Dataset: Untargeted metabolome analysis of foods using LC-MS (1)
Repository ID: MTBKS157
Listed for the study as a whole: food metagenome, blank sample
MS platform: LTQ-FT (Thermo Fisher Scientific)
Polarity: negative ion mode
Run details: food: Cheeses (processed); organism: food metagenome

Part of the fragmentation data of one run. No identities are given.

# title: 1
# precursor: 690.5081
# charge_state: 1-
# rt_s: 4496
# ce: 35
No.	MZ	Rel. Int.
1	227.2007	167
2	255.3110	1000
3	283.3099	184
4	434.4484	41
5	452.3916	95

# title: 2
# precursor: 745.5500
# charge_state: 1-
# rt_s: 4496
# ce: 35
No.	MZ	Rel. Int.
1	281.1943	78
2	283.3506	57
3	685.6597	1000

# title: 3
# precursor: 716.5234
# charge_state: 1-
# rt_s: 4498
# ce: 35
No.	MZ	Rel. Int.
1	253.2784	79
2	255.2562	387
3	281.2854	1000
4	283.2747	57
5	452.3751	165
6	478.3889	32

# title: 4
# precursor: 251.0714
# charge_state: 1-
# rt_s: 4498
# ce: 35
No.	MZ	Rel. Int.
1	94.9779	41
2	166.9338	40
3	169.0147	46
4	179.0900	42
5	181.0881	123
6	181.8408	42
7	188.8094	116
8	190.9952	85
9	193.1014	107
10	207.1505	1000
11	208.1300	286
12	209.1834	416
13	214.9176	602
14	216.1447	71
15	220.9379	88
16	222.1195	346
17	223.1065	921
18	223.9854	72
19	233.0380	318
20	235.1424	37
21	236.0716	98

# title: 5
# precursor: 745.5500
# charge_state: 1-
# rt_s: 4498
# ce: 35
No.	MZ	Rel. Int.
1	281.2737	73
2	282.2925	97
3	685.5487	1000

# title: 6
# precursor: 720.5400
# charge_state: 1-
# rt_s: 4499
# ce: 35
No.	MZ	Rel. Int.
1	659.5794	886
2	660.6339	1000

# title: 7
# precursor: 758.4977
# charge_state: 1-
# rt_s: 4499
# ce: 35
No.	MZ	Rel. Int.
1	279.2594	73
2	281.3113	31
3	391.3224	157
4	409.2410	96
5	415.4019	35
6	435.2870	45
7	670.9600	106
8	671.5651	1000

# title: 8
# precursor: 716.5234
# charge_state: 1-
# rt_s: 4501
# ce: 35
No.	MZ	Rel. Int.
1	255.2685	498
2	281.3020	1000
3	452.4061	148

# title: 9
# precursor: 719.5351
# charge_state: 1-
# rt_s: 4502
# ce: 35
No.	MZ	Rel. Int.
1	659.6756	1000

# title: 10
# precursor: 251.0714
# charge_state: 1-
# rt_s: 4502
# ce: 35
No.	MZ	Rel. Int.
1	97.9999	63
2	149.0138	91
3	180.1517	65
4	182.8106	34
5	184.8776	54
6	191.0356	82
7	195.1236	49
8	197.0847	33
9	205.1987	115
10	207.0928	1000
11	209.1298	250
12	214.9372	508
13	215.9667	43
14	222.0875	330
15	223.0370	839
16	224.2500	135
17	229.9747	38
18	231.1075	38
19	233.1585	283

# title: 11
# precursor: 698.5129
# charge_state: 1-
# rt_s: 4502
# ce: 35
No.	MZ	Rel. Int.
1	279.2219	1000
2	418.3799	56
3	436.3540	220

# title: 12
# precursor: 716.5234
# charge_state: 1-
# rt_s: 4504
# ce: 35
No.	MZ	Rel. Int.
1	253.3179	189
2	255.2030	1000
3	452.3575	353
4	478.3287	48
5	480.3105	44

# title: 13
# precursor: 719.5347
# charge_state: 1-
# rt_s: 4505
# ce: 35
No.	MZ	Rel. Int.
1	281.3410	48
2	282.2993	48
3	659.5915	1000

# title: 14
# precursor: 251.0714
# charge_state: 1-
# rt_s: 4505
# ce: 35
No.	MZ	Rel. Int.
1	96.9851	89
2	108.9087	92
3	117.0849	99
4	122.8651	65
5	146.1640	40
6	160.9858	117
7	164.9621	50
8	178.8707	42
9	179.9417	43
10	181.1270	202
11	183.0990	72
12	191.0554	119
13	197.2227	88
14	207.1686	1000
15	208.2406	189
16	209.0010	297
17	212.9519	44
18	214.8699	610
19	216.0467	109
20	222.1407	562
21	223.0601	717
22	224.0406	203
23	231.0121	46
24	233.1819	394
25	235.2138	71

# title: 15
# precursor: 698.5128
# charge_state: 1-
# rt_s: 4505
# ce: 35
No.	MZ	Rel. Int.
1	279.2628	1000
2	418.2999	80
3	436.4215	288

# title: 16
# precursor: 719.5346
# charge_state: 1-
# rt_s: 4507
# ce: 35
No.	MZ	Rel. Int.
1	659.5811	1000

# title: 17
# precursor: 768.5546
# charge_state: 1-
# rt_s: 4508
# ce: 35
No.	MZ	Rel. Int.
1	283.3509	261
2	305.2739	1000
3	332.3702	42
4	480.3500	242
5	663.7502	38
6	700.5576	34
7	748.0597	35

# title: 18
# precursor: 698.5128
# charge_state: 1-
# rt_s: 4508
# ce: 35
No.	MZ	Rel. Int.
1	279.2715	1000
2	281.2845	50
3	436.4826	242

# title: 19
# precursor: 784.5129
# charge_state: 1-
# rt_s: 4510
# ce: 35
No.	MZ	Rel. Int.
1	279.2665	37
2	415.3649	47
3	417.2299	114
4	419.4263	42
5	435.2213	32
6	454.2812	30
7	697.4017	1000

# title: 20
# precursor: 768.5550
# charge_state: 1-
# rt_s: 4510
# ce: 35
No.	MZ	Rel. Int.
1	279.3233	48
2	305.2851	1000
3	480.3438	130

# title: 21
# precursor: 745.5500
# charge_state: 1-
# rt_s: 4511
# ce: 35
No.	MZ	Rel. Int.
1	281.2722	103
2	685.5856	1000

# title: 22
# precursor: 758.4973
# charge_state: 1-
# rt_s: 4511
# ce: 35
No.	MZ	Rel. Int.
1	255.1993	80
2	391.2960	156
3	409.3298	46
4	671.4899	1000

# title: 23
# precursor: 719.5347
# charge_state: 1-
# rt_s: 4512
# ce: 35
No.	MZ	Rel. Int.
1	659.5846	1000
2	660.6005	632

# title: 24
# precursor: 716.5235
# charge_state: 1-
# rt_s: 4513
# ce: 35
No.	MZ	Rel. Int.
1	253.2743	104
2	255.2734	448
3	256.3104	81
4	281.2604	1000
5	282.2526	172
6	283.3073	40
7	452.3246	137
8	453.3140	31
9	478.3723	33

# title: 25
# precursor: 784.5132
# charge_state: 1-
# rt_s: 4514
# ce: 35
No.	MZ	Rel. Int.
1	415.3306	61
2	417.2382	139
3	435.3738	47
4	454.1639	79
5	696.2588	49
6	697.4520	1000

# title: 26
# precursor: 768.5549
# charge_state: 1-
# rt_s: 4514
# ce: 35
No.	MZ	Rel. Int.
1	283.2770	376
2	305.3655	1000
3	480.3183	191

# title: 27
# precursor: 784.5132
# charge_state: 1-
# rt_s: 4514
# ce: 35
No.	MZ	Rel. Int.
1	281.2812	77
2	415.3561	46
3	417.1596	148
4	419.3361	33
5	435.2678	34
6	697.4471	1000
7	698.4333	631

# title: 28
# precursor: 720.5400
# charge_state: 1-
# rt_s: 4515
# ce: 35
No.	MZ	Rel. Int.
1	283.3510	39
2	659.6299	1000
3	660.5919	838

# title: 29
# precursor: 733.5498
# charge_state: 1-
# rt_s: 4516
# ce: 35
No.	MZ	Rel. Int.
1	673.6022	1000

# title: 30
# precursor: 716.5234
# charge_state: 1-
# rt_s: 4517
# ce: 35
No.	MZ	Rel. Int.
1	253.2601	85
2	255.2594	409
3	256.2628	44
4	281.2563	1000
5	282.3148	129
6	283.2929	60
7	452.2855	128
